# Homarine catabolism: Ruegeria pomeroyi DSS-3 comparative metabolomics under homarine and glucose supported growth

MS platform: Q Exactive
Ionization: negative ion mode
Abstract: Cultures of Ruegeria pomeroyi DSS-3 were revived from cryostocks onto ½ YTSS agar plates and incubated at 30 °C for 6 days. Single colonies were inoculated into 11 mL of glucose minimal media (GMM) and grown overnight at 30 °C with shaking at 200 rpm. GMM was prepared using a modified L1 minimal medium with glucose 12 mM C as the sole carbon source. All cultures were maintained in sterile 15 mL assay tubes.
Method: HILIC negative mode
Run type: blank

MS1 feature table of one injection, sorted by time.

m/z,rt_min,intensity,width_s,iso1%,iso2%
130.0399,11.84,2.1e5,5,-,-
133.0508,11.84,2.0e5,9,-,-
66.0085,11.84,1.8e5,8,-,-
150.0663,11.84,1.8e5,14,-,-
159.0667,11.84,1.8e5,4,-,-
110.0348,11.84,1.6e5,9,-,-
147.0666,11.84,1.5e5,4,-,-
124.0504,11.84,1.4e5,10,-,-
162.0664,11.84,1.4e5,6,-,-
138.0662,11.84,1.4e5,13,-,-
95.0238,11.84,1.4e5,10,-,-
189.0775,11.84,1.4e5,5,-,-
177.0773,11.84,1.2e5,12,-,-
121.0396,11.84,1.0e5,15,-,-
144.0556,11.84,9.7e4,11,-,-
90.0085,11.84,9.6e4,5,-,-
187.0618,11.84,9.0e4,10,-,-
146.0713,11.84,8.9e4,11,-,-
96.0554,11.84,8.7e4,15,-,-
108.0554,11.84,8.1e4,18,-,-
161.0451,11.84,7.1e4,109,-,-
146.0350,11.84,6.1e4,10,-,-
135.0553,11.84,5.7e4,23,-,-
133.0396,11.84,5.4e4,11,-,-
119.0603,11.84,5.3e4,10,-,-
166.0612,11.84,5.3e4,10,-,-
225.0889,11.84,5.1e4,6,-,-
351.1426,11.84,4.7e4,10,-,-
135.0666,11.84,4.6e4,15,-,-
113.0345,11.84,4.5e4,10,-,-
164.0820,11.84,4.3e4,5,-,-
94.0285,11.84,3.9e4,8,-,-
391.1228,11.86,8.5e4,15,-,-
93.0081,11.86,8.1e4,6,-,-
491.0933,11.86,6.9e4,11,-,-
202.0729,11.86,6.1e4,15,-,-
164.0456,11.86,6.0e4,31,-,-
119.0239,11.86,5.3e4,14,-,-
140.0455,11.86,4.5e4,10,-,-
160.0618,11.86,4.1e4,9,-,-
375.1309,11.88,3.3e5,14,-,-
355.1533,11.88,1.3e5,13,-,-
707.3057,11.88,8.7e4,7,-,-
65.0132,11.89,2.4e5,11,-,-
107.0238,11.89,1.3e5,10,-,-
397.1130,11.89,8.6e4,16,-,-
375.1188,11.89,6.1e4,13,-,-
139.0502,11.89,3.9e4,5,-,-
61.0159,11.92,1.3e5,12,-,-
134.9595,11.92,5.5e4,111,-,-
132.8667,11.94,7.0e4,32,-,-
127.0502,11.94,6.3e4,17,-,-
129.0545,11.94,4.2e4,18,-,-
123.9260,11.94,3.5e4,30,-,-
61.0359,11.95,1.1e5,31,-,-
110.9841,11.95,5.4e4,17,-,-
105.9347,11.95,4.3e4,17,-,-
204.9127,11.99,4.3e4,8,-,-
132.0291,12.00,4.9e4,22,-,-
473.2829,12.02,4.2e4,19,-,-
61.0167,12.03,1.4e5,8,-,-
300.9040,12.05,6.6e4,21,-,-
134.8641,12.05,3.2e4,11,-,-
88.0027,12.08,1.7e5,55,-,-
66.0085,12.08,1.3e5,5,-,-
199.1698,12.08,6.4e4,66,-,-
108.0385,12.08,5.1e4,9,-,-
108.9950,12.10,4.1e4,18,-,-
75.9933,12.10,3.8e4,10,-,-
336.8985,12.12,4.7e4,10,-,-
234.9320,12.13,9.3e4,25,-,-
78.9176,12.13,6.0e4,33,-,-
293.8912,12.15,5.7e4,27,-,-
161.0823,12.15,4.5e4,6,-,-
76.9901,12.15,4.2e4,13,-,-
105.9347,12.16,4.1e4,8,-,-
61.0183,12.18,9.9e4,15,-,-
202.0727,12.18,7.3e4,31,-,-
72.0078,12.18,5.5e4,31,-,-
61.0267,12.18,4.8e4,17,-,-
139.0503,12.18,3.9e4,15,-,-
148.0506,12.20,2.6e5,13,-,-
134.0349,12.20,2.2e5,8,-,-
165.0772,12.20,5.0e4,36,-,-
256.9144,12.20,4.4e4,8,-,-
332.8840,12.20,4.1e4,13,-,-
94.0286,12.20,3.9e4,8,-,-
340.8837,12.20,3.8e4,7,-,-
131.0352,12.21,2.7e5,9,-,-
123.0552,12.21,1.9e5,15,-,-
175.0617,12.21,1.5e5,6,-,-
198.0778,12.21,1.2e5,11,-,-
172.0620,12.21,1.0e5,15,-,-
133.0396,12.21,8.2e4,17,-,-
116.0242,12.21,7.9e4,33,-,-
133.0589,12.21,7.8e4,10,-,-
190.0728,12.21,7.7e4,28,-,-
160.0507,12.21,7.4e4,19,-,-
166.0612,12.21,7.0e4,9,-,-
120.0192,12.21,5.1e4,12,-,-
204.9126,12.21,4.7e4,31,-,-
127.0502,12.21,4.4e4,21,-,-
117.9274,12.21,4.0e4,5,-,-
210.0780,12.21,3.9e4,9,-,-
110.0236,12.21,3.7e4,8,-,-
216.9213,12.25,6.0e4,20,-,-
212.9372,12.26,4.3e4,23,-,-
252.9302,12.26,4.2e4,20,-,-
258.9208,12.30,3.5e4,11,-,-
77.0533,12.31,3.0e5,10,-,-
102.0263,12.31,9.7e4,7,-,-
117.0181,12.33,2.6e5,15,-,-
120.0369,12.33,1.1e5,9,-,-
61.0166,12.33,1.0e5,19,-,-
72.9918,12.33,3.2e4,4,-,-
101.0232,12.35,7.2e4,116,-,-
216.0886,12.35,5.0e4,10,-,-
177.0400,12.38,4.4e4,14,-,-
146.0237,12.38,4.2e4,27,-,-
147.0288,12.39,1.5e5,44,-,-
61.0257,12.39,4.8e4,36,-,-
212.9372,12.39,3.3e4,8,-,-
192.9973,12.41,9.5e4,12,-,-
252.9304,12.41,5.0e4,11,-,-
116.9583,12.41,4.5e4,7,-,-
232.9901,12.41,3.8e4,6,-,-
170.0088,12.43,4.9e4,8,-,-
61.0166,12.45,1.0e5,6,-,-
201.0774,12.45,5.4e4,21,-,-
145.0132,12.45,4.2e4,9,-,-
138.0298,12.45,3.9e4,12,-,-
76.9901,12.46,5.2e4,16,-,-
67.0289,12.46,5.1e4,7,-,-
69.0081,12.46,5.0e4,7,-,-
128.0090,12.46,4.0e4,21,-,-
94.0285,12.46,3.6e4,8,-,-
87.0187,12.48,5.3e4,58,-,-
239.1398,12.48,3.5e4,13,-,-
78.9176,12.49,5.2e4,15,-,-
173.0459,12.49,5.0e4,31,-,-
112.9844,12.51,3.1e5,26,-,-
61.0098,12.51,4.3e4,12,-,-
473.2829,12.51,3.3e4,9,-,-
195.0291,12.53,6.4e4,9,-,-
110.0428,12.53,4.9e4,10,-,-
163.0239,12.53,4.7e4,13,-,-
150.0298,12.53,4.6e4,10,-,-
216.9212,12.53,4.4e4,13,-,-
129.0294,12.53,4.3e4,11,-,-
161.0824,12.53,4.0e4,7,-,-
80.0105,12.54,8.2e4,83,-,-
75.9933,12.54,5.1e4,5,-,-
135.0301,12.54,5.0e4,13,-,-
156.0557,12.54,4.3e4,14,-,-
191.0932,12.54,4.0e4,7,-,-
129.0545,12.54,4.0e4,9,-,-
84.9894,12.54,3.6e4,22,-,-
147.0666,12.56,1.2e5,6,-,-
210.0589,12.56,9.4e4,29,-,-
161.0457,12.56,6.9e4,15,-,-
108.0555,12.56,6.0e4,33,-,-
200.0935,12.56,4.4e4,10,-,-
210.0781,12.56,3.5e4,8,-,-
71.0125,12.57,4.6e4,12,-,-
216.0884,12.61,5.6e4,7,-,-
300.9039,12.61,5.4e4,15,-,-
61.0262,12.61,4.7e4,11,-,-
89.0132,12.61,4.3e4,15,-,-
105.9347,12.61,4.2e4,54,-,-
228.0696,12.62,3.9e4,14,-,-
126.0297,12.62,3.2e4,12,-,-
61.1154,12.64,1.8e5,19,-,-
118.0398,12.64,1.8e5,5,-,-
82.9597,12.64,4.3e4,17,-,-
152.0455,12.64,3.9e4,7,-,-
183.0668,12.64,3.8e4,10,-,-
120.0555,12.66,2.7e5,17,-,-
171.0667,12.66,1.6e5,7,-,-
157.0510,12.66,1.4e5,16,-,-
198.0779,12.66,8.1e4,14,-,-
90.0085,12.66,7.8e4,6,-,-
161.0082,12.66,6.5e4,8,-,-
160.0506,12.66,5.4e4,10,-,-
157.0112,12.66,4.5e4,91,-,-
355.1535,12.67,1.0e5,13,-,-
397.1132,12.67,1.0e5,11,-,-
78.9176,12.67,5.9e4,55,-,-
399.1544,12.67,4.2e4,13,-,-
101.0344,12.67,3.7e4,6,-,-
375.1309,12.69,2.9e5,14,-,-
61.0167,12.69,1.3e5,10,-,-
389.1258,12.69,9.3e4,12,-,-
375.1186,12.69,7.1e4,15,-,-
351.1426,12.69,3.9e4,11,-,-
416.1445,12.70,2.7e5,13,-,-
61.0359,12.70,1.0e5,11,-,-
415.1413,12.70,4.3e4,12,-,-
473.0823,12.70,3.4e4,5,-,-
214.0801,12.72,1.3e5,44,-,-
391.1231,12.72,4.9e4,6,-,-
